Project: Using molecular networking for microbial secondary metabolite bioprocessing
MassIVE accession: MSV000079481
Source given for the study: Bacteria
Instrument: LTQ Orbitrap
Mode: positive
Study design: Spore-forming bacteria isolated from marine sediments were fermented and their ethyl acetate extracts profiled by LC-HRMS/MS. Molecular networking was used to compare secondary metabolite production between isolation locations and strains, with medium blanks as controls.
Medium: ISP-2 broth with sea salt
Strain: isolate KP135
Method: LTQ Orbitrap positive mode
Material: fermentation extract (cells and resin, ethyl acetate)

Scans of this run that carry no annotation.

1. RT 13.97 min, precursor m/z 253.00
<peaks>
61.033 | 52
78.021 | 50
93.887 | 51
98.984 | 1000
141.993 | 52
147.851 | 50
154.123 | 56
156.108 | 59
174.992 | 650
175.997 | 64
176.989 | 713
199.195 | 61
204.209 | 75
207.935 | 51
</peaks>

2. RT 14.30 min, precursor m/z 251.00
<peaks>
71.923 | 21
74.951 | 21
79.879 | 24
79.888 | 21
90.972 | 24
98.984 | 724
105.057 | 22
157.166 | 22
174.992 | 1000
176.968 | 21
199.190 | 26
247.859 | 24
</peaks>

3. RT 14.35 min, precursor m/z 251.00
<peaks>
84.087 | 23
87.063 | 23
91.064 | 26
98.984 | 717
99.086 | 26
139.176 | 23
155.006 | 27
166.201 | 27
168.946 | 24
174.992 | 1000
204.208 | 40
234.274 | 27
</peaks>

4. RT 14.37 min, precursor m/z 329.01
<peaks>
98.984 | 122
174.992 | 297
176.989 | 153
251.000 | 525
252.003 | 65
252.997 | 1000
273.053 | 25
273.819 | 28
283.060 | 29
311.221 | 22
</peaks>

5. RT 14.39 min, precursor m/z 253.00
<peaks>
63.032 | 47
67.968 | 45
70.057 | 59
94.975 | 51
95.957 | 53
98.869 | 51
98.984 | 1000
144.885 | 46
174.992 | 682
176.989 | 580
199.197 | 72
204.204 | 72
231.139 | 48
248.201 | 46
</peaks>

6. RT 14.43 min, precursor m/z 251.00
<peaks>
60.984 | 26
72.107 | 25
74.915 | 26
86.104 | 24
98.984 | 729
116.995 | 37
129.119 | 24
174.992 | 1000
176.185 | 32
180.825 | 27
199.184 | 22
199.192 | 35
</peaks>

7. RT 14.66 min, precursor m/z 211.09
<peaks>
169.076 | 179
183.149 | 31
185.071 | 49
193.076 | 285
193.122 | 6
193.159 | 11
211.086 | 1000
</peaks>

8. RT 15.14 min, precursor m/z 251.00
<peaks>
82.941 | 33
98.984 | 815
105.949 | 28
113.090 | 28
152.979 | 29
174.992 | 1000
198.898 | 31
204.207 | 35
242.941 | 26
</peaks>

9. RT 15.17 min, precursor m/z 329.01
<peaks>
98.984 | 139
174.992 | 323
176.989 | 152
251.000 | 517
252.003 | 64
252.997 | 1000
273.818 | 37
311.221 | 48
</peaks>

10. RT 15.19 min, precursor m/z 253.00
<peaks>
55.064 | 46
62.050 | 51
84.054 | 37
95.930 | 47
98.984 | 1000
142.181 | 50
157.088 | 46
172.799 | 55
174.992 | 655
176.989 | 707
199.205 | 44
</peaks>

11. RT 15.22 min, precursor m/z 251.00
<peaks>
78.035 | 24
98.984 | 710
116.995 | 38
174.992 | 1000
180.155 | 30
182.868 | 31
202.159 | 29
204.210 | 57
216.872 | 29
247.893 | 23
</peaks>

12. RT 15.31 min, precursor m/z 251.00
<peaks>
56.917 | 23
64.033 | 22
98.984 | 694
123.868 | 25
130.982 | 24
135.146 | 25
136.959 | 24
138.126 | 24
155.992 | 23
174.992 | 1000
199.004 | 24
199.198 | 43
204.208 | 50
220.278 | 23
</peaks>

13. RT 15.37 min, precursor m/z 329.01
<peaks>
98.984 | 133
174.992 | 307
176.989 | 139
251.000 | 532
252.003 | 94
252.118 | 24
252.997 | 1000
273.818 | 118
275.201 | 27
293.211 | 118
311.221 | 97
</peaks>

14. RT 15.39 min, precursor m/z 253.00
<peaks>
60.906 | 49
75.968 | 49
94.963 | 64
98.984 | 1000
110.062 | 47
113.868 | 45
121.047 | 60
167.035 | 47
174.128 | 51
174.992 | 760
176.989 | 630
199.206 | 84
</peaks>

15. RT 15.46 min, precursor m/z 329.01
<peaks>
98.984 | 119
174.992 | 350
176.989 | 167
204.211 | 21
251.000 | 512
252.004 | 49
252.997 | 1000
273.818 | 121
284.078 | 21
293.211 | 86
311.222 | 66
</peaks>

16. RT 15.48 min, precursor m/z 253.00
<peaks>
60.917 | 43
63.051 | 47
94.904 | 55
98.984 | 1000
116.846 | 55
123.086 | 59
155.901 | 49
174.992 | 700
176.989 | 688
199.209 | 91
204.209 | 75
208.064 | 54
233.757 | 47
</peaks>

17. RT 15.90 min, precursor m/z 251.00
<peaks>
62.917 | 25
64.983 | 25
74.910 | 27
78.038 | 25
98.984 | 795
116.058 | 30
161.969 | 23
174.992 | 1000
178.915 | 24
196.948 | 26
199.206 | 39
204.205 | 48
216.018 | 27
233.817 | 24
</peaks>

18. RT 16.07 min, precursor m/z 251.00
<peaks>
55.015 | 28
66.010 | 25
98.984 | 745
103.990 | 28
107.127 | 26
121.913 | 27
151.046 | 34
174.992 | 1000
194.113 | 29
199.199 | 36
204.208 | 45
207.204 | 26
216.019 | 37
234.890 | 28
</peaks>

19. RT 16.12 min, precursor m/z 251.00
<peaks>
59.001 | 29
60.889 | 26
98.984 | 725
111.027 | 31
112.046 | 29
112.941 | 29
116.109 | 27
167.838 | 27
174.992 | 1000
192.880 | 29
199.193 | 44
200.256 | 28
202.220 | 29
204.206 | 44
</peaks>

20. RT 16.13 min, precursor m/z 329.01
<peaks>
98.984 | 137
174.992 | 321
176.989 | 133
251.000 | 497
252.003 | 76
252.997 | 1000
266.249 | 29
273.818 | 117
311.219 | 22
</peaks>

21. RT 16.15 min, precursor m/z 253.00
<peaks>
66.005 | 44
71.069 | 47
83.900 | 40
98.984 | 1000
124.869 | 49
136.981 | 42
158.046 | 43
174.992 | 634
176.989 | 696
204.206 | 88
206.092 | 44
238.230 | 53
244.238 | 52
251.256 | 55
</peaks>

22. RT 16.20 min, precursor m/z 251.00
<peaks>
63.976 | 24
75.073 | 25
87.071 | 27
90.061 | 27
98.984 | 805
109.022 | 34
123.099 | 29
123.906 | 27
174.992 | 1000
191.819 | 35
204.209 | 48
244.946 | 29
</peaks>

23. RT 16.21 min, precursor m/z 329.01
<peaks>
98.984 | 141
174.992 | 329
176.989 | 162
251.000 | 557
252.003 | 76
252.997 | 1000
266.248 | 45
273.818 | 133
284.078 | 25
</peaks>

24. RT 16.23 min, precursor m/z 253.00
<peaks>
56.893 | 50
60.889 | 52
98.984 | 1000
100.109 | 53
121.902 | 52
140.111 | 56
173.102 | 61
174.992 | 601
176.989 | 667
199.236 | 56
204.207 | 77
213.077 | 52
215.972 | 49
220.961 | 55
</peaks>

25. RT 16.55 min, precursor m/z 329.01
<peaks>
98.984 | 130
174.992 | 333
176.989 | 143
188.164 | 31
251.000 | 545
252.003 | 87
252.997 | 1000
273.818 | 132
311.220 | 39
</peaks>

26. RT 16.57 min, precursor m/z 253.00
<peaks>
58.887 | 59
95.992 | 51
98.984 | 1000
151.166 | 57
155.004 | 50
174.992 | 709
175.996 | 69
176.989 | 770
199.203 | 95
204.205 | 96
218.056 | 65
228.110 | 54
242.042 | 52
242.130 | 59
</peaks>

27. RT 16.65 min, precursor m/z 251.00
<peaks>
63.897 | 25
97.905 | 28
98.984 | 832
117.032 | 27
139.975 | 26
142.126 | 34
152.173 | 29
163.040 | 31
167.176 | 31
171.866 | 28
174.992 | 1000
179.102 | 25
221.987 | 30
</peaks>

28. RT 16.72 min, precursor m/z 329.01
<peaks>
98.984 | 117
174.992 | 342
176.989 | 140
199.209 | 21
251.000 | 513
252.004 | 75
252.997 | 1000
264.104 | 21
273.818 | 124
284.079 | 24
311.222 | 26
</peaks>

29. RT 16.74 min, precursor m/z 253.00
<peaks>
62.094 | 48
73.940 | 55
86.993 | 52
94.903 | 51
98.984 | 1000
125.894 | 51
150.111 | 58
155.076 | 53
174.992 | 636
176.989 | 637
180.876 | 53
199.207 | 80
204.205 | 76
215.891 | 65
</peaks>

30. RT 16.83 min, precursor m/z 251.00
<peaks>
72.061 | 28
98.984 | 804
162.867 | 29
174.992 | 1000
183.184 | 26
186.080 | 25
189.930 | 24
199.200 | 32
200.100 | 30
204.206 | 47
215.878 | 27
216.275 | 29
</peaks>

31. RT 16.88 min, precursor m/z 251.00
<peaks>
77.991 | 25
83.072 | 26
98.984 | 664
112.037 | 26
162.145 | 25
162.952 | 27
163.836 | 27
174.126 | 28
174.992 | 1000
184.793 | 27
199.218 | 30
204.208 | 40
</peaks>

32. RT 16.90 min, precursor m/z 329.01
<peaks>
98.984 | 137
174.992 | 343
176.989 | 155
251.000 | 525
252.003 | 56
252.129 | 23
252.997 | 1000
272.848 | 26
273.818 | 30
284.078 | 25
311.220 | 38
</peaks>

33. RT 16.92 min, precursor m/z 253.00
<peaks>
56.073 | 47
59.038 | 47
73.894 | 53
81.995 | 49
98.984 | 1000
99.040 | 47
121.143 | 56
130.895 | 50
144.019 | 47
174.992 | 607
175.996 | 58
176.989 | 776
199.252 | 58
204.207 | 94
</peaks>

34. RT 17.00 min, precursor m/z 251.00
<peaks>
55.020 | 27
74.077 | 28
98.984 | 691
99.027 | 26
109.094 | 24
114.954 | 26
131.047 | 30
132.825 | 23
135.115 | 22
174.992 | 1000
193.001 | 36
199.212 | 48
239.120 | 28
</peaks>

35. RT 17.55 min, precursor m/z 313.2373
<peaks>
173.133 | 39
191.143 | 29
207.174 | 26
209.154 | 102
227.164 | 50
237.185 | 25
241.195 | 52
259.206 | 104
273.818 | 41
277.216 | 934
295.226 | 1000
</peaks>

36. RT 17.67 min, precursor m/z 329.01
<peaks>
98.984 | 161
174.992 | 354
176.989 | 172
251.000 | 541
252.004 | 77
252.997 | 1000
273.819 | 34
</peaks>

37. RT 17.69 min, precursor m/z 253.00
<peaks>
98.984 | 1000
116.995 | 27
174.992 | 677
175.995 | 44
176.989 | 648
</peaks>

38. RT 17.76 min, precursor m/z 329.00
<peaks>
98.984 | 164
174.992 | 360
176.989 | 176
251.000 | 527
252.003 | 78
252.997 | 1000
273.818 | 26
</peaks>

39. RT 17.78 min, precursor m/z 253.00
<peaks>
98.984 | 1000
174.992 | 687
175.995 | 37
176.989 | 718
</peaks>

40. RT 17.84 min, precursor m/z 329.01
<peaks>
98.984 | 145
174.992 | 336
176.989 | 174
251.000 | 542
252.004 | 63
252.997 | 1000
273.818 | 44
</peaks>

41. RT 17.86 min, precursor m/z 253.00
<peaks>
98.984 | 1000
140.011 | 31
174.992 | 687
175.995 | 60
176.989 | 647
199.217 | 21
</peaks>

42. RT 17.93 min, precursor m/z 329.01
<peaks>
98.984 | 141
174.992 | 324
176.989 | 166
251.000 | 539
252.003 | 73
252.997 | 1000
273.818 | 57
</peaks>

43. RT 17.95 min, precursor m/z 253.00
<peaks>
60.006 | 20
70.025 | 24
98.984 | 1000
119.899 | 25
147.820 | 23
151.819 | 24
174.992 | 714
176.989 | 633
185.185 | 24
199.190 | 20
237.116 | 24
251.146 | 23
</peaks>

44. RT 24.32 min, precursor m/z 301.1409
<peaks>
171.006 | 25
199.206 | 25
245.078 | 1000
252.118 | 22
273.818 | 125
284.077 | 27
286.105 | 25
</peaks>

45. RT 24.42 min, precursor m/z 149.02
<peaks>
98.890 | 52
121.028 | 399
139.840 | 59
149.023 | 1000
</peaks>

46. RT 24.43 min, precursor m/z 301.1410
<peaks>
75.929 | 65
100.908 | 68
146.820 | 66
170.966 | 62
178.945 | 69
185.035 | 68
199.215 | 80
245.078 | 1000
252.135 | 105
262.827 | 61
265.832 | 78
273.818 | 651
278.317 | 70
284.078 | 111
</peaks>

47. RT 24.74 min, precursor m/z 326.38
<peaks>
98.984 | 32
174.992 | 80
184.206 | 41
186.221 | 1000
187.225 | 115
251.000 | 253
273.818 | 64
</peaks>

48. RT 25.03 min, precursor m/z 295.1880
<peaks>
133.065 | 119
147.044 | 196
171.044 | 115
189.054 | 1000
189.091 | 235
190.058 | 69
199.208 | 55
204.216 | 45
235.111 | 50
252.124 | 60
264.104 | 42
273.818 | 319
277.216 | 93
284.078 | 52
</peaks>

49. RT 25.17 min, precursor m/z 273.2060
<peaks>
121.101 | 24
139.112 | 43
149.096 | 30
185.117 | 87
203.128 | 287
217.143 | 512
259.190 | 1000
</peaks>

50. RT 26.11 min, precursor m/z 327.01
<peaks>
98.984 | 64
174.992 | 305
251.000 | 1000
252.124 | 25
264.104 | 22
273.818 | 141
284.078 | 23
</peaks>

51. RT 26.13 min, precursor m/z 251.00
<peaks>
82.027 | 42
88.919 | 38
98.984 | 715
106.979 | 46
109.924 | 37
146.863 | 49
164.975 | 44
174.992 | 1000
193.002 | 53
199.209 | 51
204.214 | 58
239.174 | 39
245.091 | 42
245.163 | 46
</peaks>

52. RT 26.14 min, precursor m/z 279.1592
<peaks>
145.101 | 22
149.023 | 1000
167.034 | 77
173.096 | 192
174.099 | 27
205.086 | 84
222.968 | 39
261.164 | 64
273.818 | 116
</peaks>

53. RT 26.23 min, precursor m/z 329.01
<peaks>
98.984 | 120
174.992 | 357
176.989 | 141
199.209 | 25
204.212 | 43
251.000 | 506
252.003 | 73
252.125 | 35
252.997 | 1000
272.013 | 25
272.107 | 24
273.051 | 31
273.819 | 48
284.078 | 30
</peaks>

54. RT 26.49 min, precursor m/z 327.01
<peaks>
98.984 | 62
174.992 | 265
251.000 | 1000
264.104 | 21
273.818 | 124
284.078 | 20
</peaks>

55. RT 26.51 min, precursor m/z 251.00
<peaks>
73.875 | 35
92.098 | 44
92.984 | 41
98.984 | 654
118.115 | 37
150.083 | 40
174.992 | 1000
199.213 | 58
204.215 | 57
</peaks>

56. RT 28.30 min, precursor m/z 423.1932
<peaks>
133.065 | 256
239.149 | 55
240.152 | 53
273.053 | 31
273.818 | 43
279.174 | 1000
280.178 | 183
284.080 | 23
301.156 | 386
302.159 | 64
319.166 | 40
329.272 | 28
342.184 | 32
405.411 | 24
</peaks>

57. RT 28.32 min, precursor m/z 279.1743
<peaks>
66.004 | 40
69.062 | 42
125.956 | 36
133.065 | 1000
134.068 | 61
143.023 | 36
166.041 | 41
199.189 | 66
266.298 | 43
273.819 | 437
</peaks>

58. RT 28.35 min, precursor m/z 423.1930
<peaks>
133.065 | 223
204.212 | 32
239.149 | 68
240.152 | 46
252.097 | 31
264.104 | 40
273.818 | 225
279.174 | 1000
280.177 | 178
284.078 | 41
301.156 | 436
302.159 | 65
319.166 | 60
405.408 | 50
</peaks>

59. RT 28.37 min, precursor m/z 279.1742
<peaks>
133.065 | 1000
134.068 | 86
173.097 | 77
177.881 | 54
197.093 | 63
199.189 | 89
203.029 | 55
204.213 | 87
226.198 | 67
241.201 | 56
252.100 | 86
265.761 | 61
265.874 | 61
273.818 | 595
</peaks>

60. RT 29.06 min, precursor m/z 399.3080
<peaks>
204.212 | 62
271.910 | 69
272.318 | 64
272.726 | 56
272.747 | 63
273.053 | 95
273.818 | 132
284.079 | 92
311.295 | 106
329.315 | 58
362.350 | 106
380.361 | 1000
381.337 | 95
381.362 | 147
</peaks>

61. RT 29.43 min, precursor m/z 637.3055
<peaks>
204.216 | 41
252.135 | 36
264.104 | 50
265.991 | 32
273.818 | 308
284.078 | 64
329.320 | 35
448.231 | 61
477.890 | 32
524.526 | 33
525.179 | 129
581.242 | 1000
582.246 | 231
603.184 | 35
</peaks>

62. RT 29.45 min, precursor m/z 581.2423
<peaks>
199.215 | 66
252.133 | 84
264.103 | 66
265.922 | 64
273.818 | 547
284.079 | 104
329.313 | 75
433.839 | 57
448.235 | 99
461.065 | 59
463.973 | 56
466.769 | 60
525.179 | 1000
526.183 | 189
</peaks>

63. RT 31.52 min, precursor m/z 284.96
<peaks>
118.015 | 32
125.000 | 111
160.976 | 137
186.992 | 261
204.216 | 44
209.181 | 32
211.234 | 31
222.968 | 1000
223.972 | 46
234.764 | 32
264.103 | 52
265.879 | 39
266.267 | 33
273.818 | 305
</peaks>

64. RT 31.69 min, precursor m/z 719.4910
<peaks>
199.216 | 80
204.216 | 74
252.132 | 62
264.105 | 85
273.818 | 447
284.079 | 67
329.315 | 67
419.230 | 66
448.237 | 90
463.251 | 1000
464.252 | 117
500.720 | 63
645.457 | 108
719.489 | 281
</peaks>

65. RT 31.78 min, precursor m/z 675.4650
<peaks>
199.215 | 74
204.217 | 86
272.277 | 73
273.052 | 88
273.818 | 110
329.314 | 65
375.199 | 99
419.224 | 1000
420.228 | 197
472.288 | 66
587.412 | 110
645.453 | 140
651.924 | 71
675.465 | 376
</peaks>

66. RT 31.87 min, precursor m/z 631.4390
<peaks>
199.218 | 76
204.218 | 98
252.134 | 93
255.831 | 57
264.105 | 82
265.950 | 63
273.818 | 521
284.079 | 97
329.318 | 73
375.198 | 1000
376.203 | 135
448.239 | 112
623.432 | 59
631.436 | 146
</peaks>

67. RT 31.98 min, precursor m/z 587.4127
<peaks>
199.213 | 95
204.221 | 81
252.128 | 106
264.104 | 97
265.776 | 91
273.818 | 638
284.077 | 121
331.172 | 1000
332.175 | 102
354.271 | 82
448.227 | 112
537.357 | 82
547.786 | 109
587.408 | 137
</peaks>

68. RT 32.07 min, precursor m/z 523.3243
<peaks>
365.265 | 229
366.269 | 41
403.281 | 97
463.302 | 1000
464.305 | 244
</peaks>

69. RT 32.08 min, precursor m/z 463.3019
<peaks>
199.211 | 28
252.125 | 26
264.104 | 29
265.857 | 22
273.818 | 173
284.078 | 41
329.307 | 28
361.673 | 20
373.148 | 24
381.299 | 87
403.281 | 1000
404.284 | 227
413.877 | 26
448.224 | 33
</peaks>

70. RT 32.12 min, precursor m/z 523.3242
<peaks>
273.818 | 62
365.265 | 234
366.269 | 59
381.298 | 20
403.281 | 97
404.283 | 21
463.302 | 1000
464.305 | 258
</peaks>

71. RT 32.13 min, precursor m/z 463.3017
<peaks>
144.832 | 21
204.224 | 30
252.112 | 30
273.818 | 215
284.078 | 32
305.247 | 32
329.290 | 29
373.171 | 22
381.299 | 106
383.814 | 22
400.999 | 24
403.281 | 1000
404.284 | 212
448.201 | 23
</peaks>

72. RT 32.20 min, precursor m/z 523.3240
<peaks>
204.221 | 22
272.227 | 29
273.051 | 43
273.818 | 41
274.153 | 23
284.078 | 33
365.265 | 232
366.269 | 52
381.299 | 26
403.281 | 89
404.287 | 26
448.209 | 26
463.302 | 1000
464.305 | 248
</peaks>

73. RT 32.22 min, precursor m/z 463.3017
<peaks>
199.203 | 65
204.226 | 75
252.117 | 86
265.843 | 56
273.818 | 536
284.077 | 97
329.293 | 64
373.186 | 54
373.207 | 56
380.847 | 57
381.300 | 125
403.281 | 1000
404.285 | 158
448.209 | 69
</peaks>

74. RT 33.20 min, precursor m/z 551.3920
<peaks>
215.016 | 32
327.140 | 239
328.144 | 31
439.265 | 1000
440.268 | 205
</peaks>

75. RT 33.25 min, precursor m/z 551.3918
<peaks>
215.016 | 35
273.818 | 30
327.140 | 249
328.144 | 35
439.265 | 1000
440.268 | 202
</peaks>

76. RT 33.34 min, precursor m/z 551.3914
<peaks>
215.016 | 30
273.817 | 28
327.140 | 251
328.143 | 32
439.265 | 1000
440.268 | 181
</peaks>

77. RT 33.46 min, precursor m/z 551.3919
<peaks>
215.016 | 28
273.818 | 33
327.141 | 231
328.144 | 35
439.265 | 1000
440.269 | 221
441.272 | 24
</peaks>

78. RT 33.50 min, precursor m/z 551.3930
<peaks>
215.016 | 26
273.818 | 36
327.140 | 245
328.144 | 31
439.265 | 1000
440.268 | 238
441.271 | 32
</peaks>

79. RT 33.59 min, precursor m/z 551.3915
<peaks>
215.016 | 32
273.817 | 52
327.140 | 223
328.143 | 34
439.265 | 1000
440.268 | 250
441.270 | 25
</peaks>

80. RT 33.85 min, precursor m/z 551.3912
<peaks>
199.216 | 21
204.218 | 22
215.016 | 32
252.134 | 22
273.818 | 135
284.078 | 26
298.345 | 24
327.140 | 255
328.142 | 28
329.317 | 23
439.265 | 1000
440.268 | 190
448.239 | 32
</peaks>

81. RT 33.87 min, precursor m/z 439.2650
<peaks>
199.211 | 24
204.222 | 27
215.016 | 216
252.127 | 25
264.102 | 23
265.882 | 24
273.818 | 224
284.078 | 42
327.140 | 1000
328.143 | 125
329.308 | 38
337.411 | 22
368.165 | 25
378.840 | 25
</peaks>

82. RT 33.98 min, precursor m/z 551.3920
<peaks>
199.220 | 27
204.221 | 26
215.016 | 34
252.137 | 27
265.854 | 25
273.818 | 181
284.078 | 33
327.140 | 233
329.321 | 31
439.265 | 1000
439.524 | 20
440.269 | 194
448.242 | 25
</peaks>

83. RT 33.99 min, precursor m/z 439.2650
<peaks>
140.830 | 30
199.212 | 34
215.016 | 224
252.128 | 29
264.104 | 43
265.865 | 32
273.818 | 272
284.078 | 50
307.027 | 24
327.140 | 1000
328.143 | 82
329.307 | 37
348.921 | 27
429.093 | 24
</peaks>

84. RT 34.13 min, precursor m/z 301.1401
<peaks>
144.006 | 42
145.173 | 38
157.814 | 35
171.005 | 218
189.016 | 1000
199.215 | 54
235.926 | 39
250.027 | 36
252.132 | 43
264.103 | 66
273.818 | 408
274.112 | 37
282.967 | 42
284.078 | 63
</peaks>

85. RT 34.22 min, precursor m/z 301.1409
<peaks>
111.132 | 32
115.850 | 28
128.859 | 28
151.059 | 36
171.005 | 231
189.016 | 1000
190.021 | 36
222.205 | 28
252.188 | 33
264.104 | 41
265.795 | 34
265.973 | 36
273.818 | 319
284.079 | 57
</peaks>

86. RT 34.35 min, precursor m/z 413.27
<peaks>
199.211 | 111
208.894 | 64
252.125 | 120
271.944 | 88
271.979 | 65
272.057 | 66
272.288 | 98
273.053 | 106
273.818 | 136
284.079 | 124
301.141 | 1000
329.309 | 82
334.939 | 71
411.425 | 64
</peaks>

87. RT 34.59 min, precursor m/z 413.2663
<peaks>
129.982 | 51
145.124 | 54
172.812 | 51
189.015 | 60
204.223 | 98
252.114 | 82
260.109 | 50
264.103 | 101
266.924 | 62
273.817 | 589
284.078 | 88
301.140 | 1000
302.144 | 160
401.083 | 81
</peaks>

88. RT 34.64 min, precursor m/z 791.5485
<peaks>
264.104 | 57
265.963 | 44
273.817 | 349
284.077 | 76
448.199 | 42
507.275 | 1000
508.280 | 167
643.499 | 48
645.403 | 96
651.897 | 63
703.495 | 61
754.669 | 43
759.577 | 42
791.545 | 484
</peaks>

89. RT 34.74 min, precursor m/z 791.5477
<peaks>
252.126 | 53
265.915 | 60
273.818 | 376
284.077 | 50
329.308 | 53
448.223 | 43
463.250 | 87
507.276 | 1000
508.280 | 214
509.278 | 42
645.445 | 95
703.492 | 63
759.881 | 38
791.546 | 492
</peaks>

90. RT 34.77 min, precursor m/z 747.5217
<peaks>
199.211 | 46
252.126 | 50
264.104 | 35
273.818 | 302
284.079 | 54
305.751 | 32
419.224 | 79
448.222 | 52
463.250 | 1000
464.253 | 225
645.446 | 58
659.465 | 62
660.469 | 33
747.519 | 440
</peaks>

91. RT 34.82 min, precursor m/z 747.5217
<peaks>
199.207 | 36
204.224 | 50
264.103 | 42
265.904 | 41
273.818 | 288
284.078 | 42
329.303 | 43
419.225 | 53
448.212 | 62
463.250 | 1000
464.253 | 158
645.432 | 37
659.474 | 48
747.519 | 401
</peaks>
